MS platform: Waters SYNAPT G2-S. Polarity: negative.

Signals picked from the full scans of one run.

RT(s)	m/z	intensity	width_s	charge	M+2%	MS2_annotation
66	167.035	2.8e3	12	-	-
66	220.975	2.2e3	24	-	-
66	354.932	2.0e3	20	-	-
66	148.040	1.7e3	20	-	-
71	222.991	4.5e4	16	-	-
71	189.040	6.2e3	13	-	-
71	342.043	3.7e3	16	-	-
71	365.134	3.5e3	20	-	-
71	180.066	2.4e3	13	-	-
71	342.941	1.8e3	24	-	-
74	260.023	5.4e4	16	1	-
74	282.005	1.6e4	16	1	-
74	218.996	1.5e4	16	1	-	C7H7O6S-
74	176.980	3.1e3	16	-	-
74	301.055	2.9e3	21	-	-
74	190.965	2.7e3	16	-	-
74	236.969	1.6e3	13	-	-
79	192.981	2.2e4	16	-	-
79	263.022	6.8e3	21	1	-
79	147.030	4.1e3	16	-	-
79	191.001	3.7e3	16	-	-
79	168.030	1.7e3	20	-	-
82	188.986	4.7e3	16	-	-
82	328.045	3.4e3	12	1	-
82	205.035	3.3e3	16	-	-
82	267.073	3.2e3	15	1	-
82	232.976	2.2e3	15	-	-
82	365.048	1.8e3	23	-	-
87	188.002	3.2e4	12	1	1
87	232.028	1.3e4	15	1	-	C8H10NO5S-
87	324.072	6.9e3	15	-	-
87	167.035	4.8e3	15	-	-
87	161.046	2.2e3	20	-	-
87	108.045	2.2e3	20	-	-
87	202.018	1.8e3	20	-	-
91	182.046	2.3e4	16	-	-
91	197.046	1.4e4	12	-	-
91	204.981	1.4e4	20	1	-
91	138.056	1.3e4	16	-	-
91	180.053	7.8e3	16	-	-
91	142.051	6.4e3	16	-	-
91	144.067	5.3e3	16	-	-
94	215.104	9.7e3	15	-	-
94	319.067	8.4e3	15	-	-
94	230.049	5.5e3	15	-	-
94	138.032	2.1e3	23	-	-
94	265.033	1.9e3	12	-	-
99	383.119	2.3e4	16	1	-
99	219.077	4.0e3	16	-	-
99	405.101	2.9e3	23	-	-
99	234.991	2.4e3	16	-	-
99	317.050	1.5e3	25	-	-
99	353.144	1.5e3	25	-	-
102	283.068	1.2e4	16	-	-
102	164.072	2.7e3	16	-	-
102	382.099	2.6e3	53	-	-
102	152.036	2.3e3	20	-	-
107	165.042	1.4e4	24	-	-
107	264.054	1.4e4	17	-	-
107	270.109	9.4e3	17	-	-
107	310.115	6.5e3	21	-	-
107	147.066	4.4e3	20	-	-
107	315.071	2.4e3	24	-	-
107	287.076	2.3e3	20	-	-
107	149.045	1.8e3	25	-	-
107	141.019	1.8e3	17	-	-
111	227.997	6.6e4	17	1	-	C8H6NO5S-
111	220.976	9.3e3	17	-	-
111	379.064	4.5e3	17	-	-
111	301.056	3.5e3	17	-	-
111	187.061	2.1e3	29	-	-
111	241.976	2.0e3	13	-	-
111	117.056	1.9e3	25	-	-
115	206.997	4.1e5	12	-	-	C6H7O6S-
115	274.002	3.0e5	20	-	-	C9H8NO7S-
115	357.082	2.0e4	15	-	-
115	232.976	1.8e4	15	-	-
115	377.144	1.7e4	20	-	-
115	278.070	1.1e4	12	-	-
115	249.007	8.0e3	15	-	-
115	137.024	7.3e3	20	-	-
115	393.103	6.6e3	24	-	-
115	153.019	6.4e3	15	-	-
115	148.040	6.1e3	29	-	-
115	127.040	6.0e3	32	-	-
115	161.045	5.7e3	15	-	-
115	329.087	5.5e3	20	-	-
115	131.035	3.5e3	15	-	-
115	288.054	3.1e3	15	1	-
115	345.081	3.0e3	15	-	-
115	264.091	1.8e3	15	-	-
115	172.992	1.6e3	17	-	-
119	218.997	9.4e4	17	-	-	C7H7O6S-
119	303.072	9.0e4	12	-	-
119	324.072	8.3e4	17	-	-	C14H14NO8-
119	343.067	4.4e4	12	-	-
119	227.104	2.2e4	12	-	-
119	175.025	1.9e4	62	-	-
119	125.025	1.7e4	12	-	-
119	100.004	1.7e4	25	-	-
119	113.025	1.6e4	34	1	-
119	167.035	1.5e4	25	-	-
119	210.077	4.5e3	12	-	-
119	359.096	4.0e3	32	-	-
119	246.007	3.4e3	17	-	-
119	389.108	2.9e3	20	-	-
119	415.087	2.4e3	12	-	-
119	233.103	2.1e3	25	-	-
119	403.123	1.7e3	17	-	-
119	387.092	1.7e3	24	-	-
119	355.066	1.6e3	34	-	-
119	391.124	1.5e3	20	-	-
123	194.046	6.7e5	12	1	-	C9H8NO4-
123	375.129	2.0e5	16	1	-
123	150.056	1.8e5	16	-	-
123	246.992	1.0e5	12	-	-	C8H7O7S-
123	230.997	1.0e5	17	-	-
123	361.150	7.1e4	16	1	-
123	204.981	6.2e4	16	-	-
123	233.012	6.2e4	12	-	-
123	258.992	2.1e4	16	-	-
123	151.040	2.0e4	16	-	-
123	224.056	1.9e4	16	-	-
123	211.061	1.3e4	24	-	-
123	267.097	1.3e4	16	-	-
123	363.165	1.2e4	16	-	-
123	291.017	9.5e3	16	-	-
123	413.107	9.1e3	16	-	-
123	397.111	8.9e3	12	-	-
123	123.045	8.9e3	20	-	-
123	277.039	6.7e3	20	-	-
123	250.072	6.3e3	24	-	-
123	543.134	4.9e3	16	1	-
123	153.056	4.7e3	32	-	-
123	399.093	4.2e3	32	-	-
123	162.023	3.9e3	16	-	-
123	415.124	3.8e3	20	-	-
123	423.022	3.2e3	25	-	-
123	343.102	3.1e3	24	-	-
123	429.102	3.0e3	24	-	-
123	271.082	2.9e3	12	-	-
123	353.087	2.9e3	20	-	-
123	373.077	2.5e3	17	-	-
123	393.139	1.9e3	24	-	-
123	180.067	1.5e3	20	-	-
127	188.987	2.2e6	13	-	-	C6H5O5S-
127	109.030	3.0e5	13	-	-
127	121.030	1.9e5	20	-	-
127	303.018	6.5e4	17	-	-
127	181.051	5.1e4	13	-	-
127	223.061	4.1e4	20	-	-
127	144.046	3.1e4	25	1	-
127	305.033	1.6e4	17	-	-
127	338.088	1.3e4	20	-	-
127	285.145	1.1e4	12	-	-
127	415.160	1.0e4	32	1	-
127	326.088	9.3e3	25	-	-
127	293.016	7.5e3	25	-	-
127	157.051	7.3e3	20	-	-
127	291.054	5.0e3	25	-	-
127	108.022	3.7e3	17	-	-
127	379.160	3.3e3	20	-	-
127	347.098	2.7e3	24	-	-
127	387.130	2.4e3	20	-	-
127	292.087	2.0e3	29	-	-
127	465.103	2.0e3	25	-	-
127	301.002	1.9e3	34	-	-
127	274.987	1.5e3	20	-	-
131	261.008	6.9e5	17	1	-
131	230.013	5.8e4	20	-	-
131	247.028	3.2e4	17	-	-
131	273.007	1.4e4	25	-	-
131	277.002	1.1e4	17	-	-
131	163.040	6.6e3	22	-	-
131	339.072	6.0e3	17	-	-
131	197.046	5.2e3	13	-	-
131	137.061	5.0e3	17	-	-
131	303.145	4.8e3	12	-	-
131	417.176	4.4e3	44	-	-
131	293.124	4.2e3	20	-	-
131	167.072	4.0e3	17	-	-
131	401.145	3.7e3	44	-	-
131	405.176	1.9e3	57	-	-
131	381.082	1.8e3	49	-	-
131	143.072	1.7e3	17	-	-
136	369.082	6.0e4	17	-	-
136	252.088	1.0e4	24	-	-
136	341.087	7.7e3	25	-	-
136	160.041	6.9e3	25	-	-
136	272.024	4.0e3	17	-	-
136	259.119	3.8e3	17	-	-
136	445.207	2.7e3	54	-	-
136	209.045	2.6e3	29	-	-
136	385.114	2.4e3	32	-	-
139	245.013	2.6e5	17	-	-
139	218.997	2.1e5	17	-	-
139	203.002	1.7e5	20	-	-
139	371.098	1.7e5	17	1	-
139	275.023	6.7e4	17	1	-
139	240.981	3.5e4	16	-	-
139	161.025	3.3e4	17	-	-
139	242.997	2.6e4	25	-	-
139	393.080	2.2e4	17	-	-
139	377.145	1.8e4	17	-	-
139	270.992	1.6e4	29	-	-
139	359.135	1.4e4	29	1	-
139	401.108	1.2e4	17	-	-
139	383.097	9.5e3	17	1	-
139	165.056	9.1e3	17	-	-
139	135.045	5.4e3	32	-	-
139	179.035	4.9e3	36	-	-
139	383.045	4.6e3	12	-	-
139	399.128	4.6e3	20	1	-
139	320.117	3.1e3	16	-	-
139	315.018	1.6e3	29	-	-
144	212.002	2.3e6	17	1	-	Indoxyl sulfate, C8H7NO4S [M-H]-
144	178.051	1.5e6	12	-	-	C9H8NO3-
144	145.062	4.0e5	12	-	-
144	399.165	3.6e4	16	1	-
144	289.039	3.5e4	16	-	-
144	250.072	3.2e4	25	-	-
144	210.077	9.4e3	24	-	-
144	128.036	8.2e3	17	-	-
144	206.082	6.3e3	46	-	-
144	403.160	4.5e3	41	-	-
144	443.191	2.8e3	29	1	-
144	355.103	2.7e3	29	-	-
144	412.106	2.6e3	17	-	-
144	149.061	2.5e3	29	-	-
144	248.096	2.5e3	25	-	-
144	197.130	2.2e3	24	-	-
144	306.102	2.1e3	24	-	-
144	409.111	1.5e3	37	-	-
148	287.023	4.8e5	12	-	-
148	241.119	1.2e5	17	1	-
148	401.181	3.2e4	17	1	-
148	207.066	2.7e4	17	-	-
148	263.023	2.3e4	25	-	-
148	295.130	1.7e4	36	-	-
148	373.113	1.2e4	20	1	-
148	357.118	9.9e3	17	1	-
148	195.067	5.4e3	29	-	-
148	246.992	5.2e3	24	-	-
148	395.094	4.4e3	25	-	-
148	335.134	4.1e3	17	-	-
148	167.035	3.2e3	29	-	-
148	525.124	2.4e3	29	-	-
148	220.062	2.2e3	49	-	-
148	213.077	1.6e3	57	-	-
151	371.134	2.7e4	17	-	-
151	230.013	1.0e4	15	-	-
151	415.032	9.4e3	20	1	-
151	425.108	2.1e3	25	-	-
151	183.066	1.6e3	40	-	-
151	369.118	1.6e3	32	-	-
156	259.028	4.7e4	25	-	-	C10H11O6S-
156	257.012	2.1e4	13	-	-
156	367.103	1.8e4	20	-	-
156	194.046	1.3e4	37	-	-
156	177.056	7.1e3	17	-	-
156	150.056	7.0e3	29	-	-
156	193.036	6.7e3	20	-	-
156	215.092	4.0e3	20	-	-
156	299.077	3.4e3	29	-	-
156	179.072	3.1e3	20	-	-
156	411.091	2.6e3	36	-	-
160	201.113	4.2e4	17	-	-
160	242.013	2.1e4	13	-	-
160	343.140	1.9e4	17	1	-
160	379.103	1.7e4	25	-	-
160	130.088	1.1e4	20	-	-
160	341.124	8.2e3	17	-	-
160	455.154	7.0e3	13	-	-
160	225.113	6.1e3	17	-	-
160	239.092	6.0e3	17	-	-
160	269.101	5.9e3	17	-	-
160	199.097	5.6e3	33	-	-
160	347.134	3.1e3	29	-	-
160	237.075	2.3e3	25	-	-
160	301.038	2.1e3	44	-	-
160	411.127	2.0e3	17	-	-
160	273.044	1.7e3	17	-	-
160	441.139	1.6e3	41	-	-
160	205.050	1.6e3	45	-	-
164	203.002	5.3e5	21	-	-	C7H7O5S-
164	345.155	1.8e5	17	1	-
164	350.088	5.5e4	13	1	-
164	413.143	1.1e4	12	-	-
164	245.049	8.2e3	21	-	-
164	469.132	6.0e3	28	-	-
164	349.150	3.6e3	25	-	-
164	372.071	3.2e3	12	-	-
164	419.191	3.0e3	36	-	-
164	447.223	2.9e3	42	-	-
164	331.103	2.6e3	17	-	-
164	421.171	2.2e3	17	-	-
164	122.037	1.7e3	32	-	-
168	230.997	3.3e4	20	-	-
168	151.040	1.7e4	24	-	-
168	373.114	1.5e4	25	-	-
168	363.128	7.0e3	17	-	-
168	243.124	3.2e3	69	-	-
168	385.110	2.9e3	24	-	-
168	543.043	2.1e3	12	-	-
173	187.007	5.6e6	12	1	-	C7H7O4S-
173	107.050	4.4e5	12	-	-
173	427.195	2.4e4	15	1	-
173	192.066	3.7e3	17	-	-
176	273.006	3.4e4	12	-	-	C10H9O7S-
176	363.073	1.7e4	28	-	-
176	193.050	9.2e3	17	-	-
176	217.017	5.9e3	37	-	-
176	225.076	2.2e3	24	-	-
176	173.081	1.6e3	20	-	-
180	203.001	8.6e4	12	-	-	C7H7O5S-
180	195.066	2.4e4	20	-	-
180	123.045	9.8e3	12	-	-
180	218.996	7.9e3	28	-	-
180	421.169	3.3e3	20	-	-
180	254.994	1.8e3	15	-	-
185	255.134	6.2e4	25	-	-
185	165.055	3.8e4	17	-	-
185	145.062	1.7e4	25	-	-
185	375.128	1.3e4	21	1	-
185	403.195	1.1e4	17	-	-
185	447.221	6.9e3	17	-	-
185	383.096	6.5e3	17	-	-
185	397.110	5.6e3	25	-	-
185	429.211	5.5e3	52	1	-
185	368.079	5.1e3	25	-	-
185	343.138	2.9e3	20	-	-
185	373.146	1.8e3	13	-	-
185	233.012	1.7e3	32	-	-
185	589.186	1.6e3	12	-	-
188	185.081	5.0e4	20	-	-	C9H13O4-
188	283.027	2.9e4	12	-	-
188	207.063	2.5e4	17	-	-
188	459.148	1.7e4	24	-	-
188	401.180	6.8e3	28	-	-
188	203.071	5.6e3	17	-	-
188	481.131	4.4e3	40	-	-
188	275.051	4.0e3	25	-	-
188	237.075	3.9e3	21	-	-
188	171.102	2.7e3	17	-	-
188	439.122	2.3e3	17	-	-
188	371.095	1.7e3	25	-	-
193	497.237	2.4e4	17	-	-
193	372.111	1.7e4	17	-	-
193	239.090	5.9e3	21	-	-
193	219.123	5.1e3	17	-	-
193	178.051	3.6e3	40	-	-
193	437.107	3.4e3	33	-	-
193	397.150	2.8e3	17	-	-
193	349.149	2.5e3	12	-	-
193	301.165	2.3e3	28	-	-
193	299.022	1.9e3	28	-	-
193	445.170	1.8e3	40	-	-
193	299.161	1.7e3	28	-	-
193	435.092	1.5e3	33	-	-
196	401.142	1.7e4	25	-	-
196	212.002	9.1e3	13	-	-
196	469.131	3.8e3	28	-	-
196	321.154	3.7e3	25	-	-
196	393.118	2.3e3	20	-	-
196	297.043	2.2e3	17	-	-
196	381.116	1.9e3	32	-	-
196	201.114	1.7e3	20	-	-
201	439.161	2.3e4	15	1	-
201	267.135	1.1e4	12	-	-
201	363.166	1.1e4	20	1	-
201	163.040	9.2e3	24	-	-
201	236.093	4.9e3	28	-	-
201	431.228	4.2e3	36	-	-
201	441.174	3.3e3	15	1	-
201	403.160	2.8e3	45	-	-
201	275.023	2.6e3	17	-	-
201	211.062	2.5e3	20	-	-
201	461.145	2.5e3	15	-	-
201	341.124	2.2e3	28	-	-
201	145.063	2.0e3	28	-	-
201	259.028	1.8e3	32	-	-
201	391.102	1.5e3	28	-	-
205	195.067	3.0e3	17	-	-
205	357.120	2.1e3	17	-	-
208	245.050	2.1e5	23	-	-
208	449.203	1.8e4	15	1	-
208	459.151	5.5e3	17	-	-
208	453.177	5.0e3	15	-	-
208	471.186	4.9e3	15	-	-
208	313.038	4.6e3	15	-	-
208	447.187	2.6e3	15	-	-
208	481.132	2.5e3	20	-	-
213	385.187	6.8e3	20	-	-
213	135.045	5.6e3	25	-	-
213	425.182	3.4e3	17	-	-
213	191.072	2.5e3	25	-	-
213	443.155	1.5e3	28	-	-
216	387.202	3.5e4	16	1	-
216	197.082	2.4e4	13	1	-	C10H13O4-
216	219.064	1.9e4	13	-	-
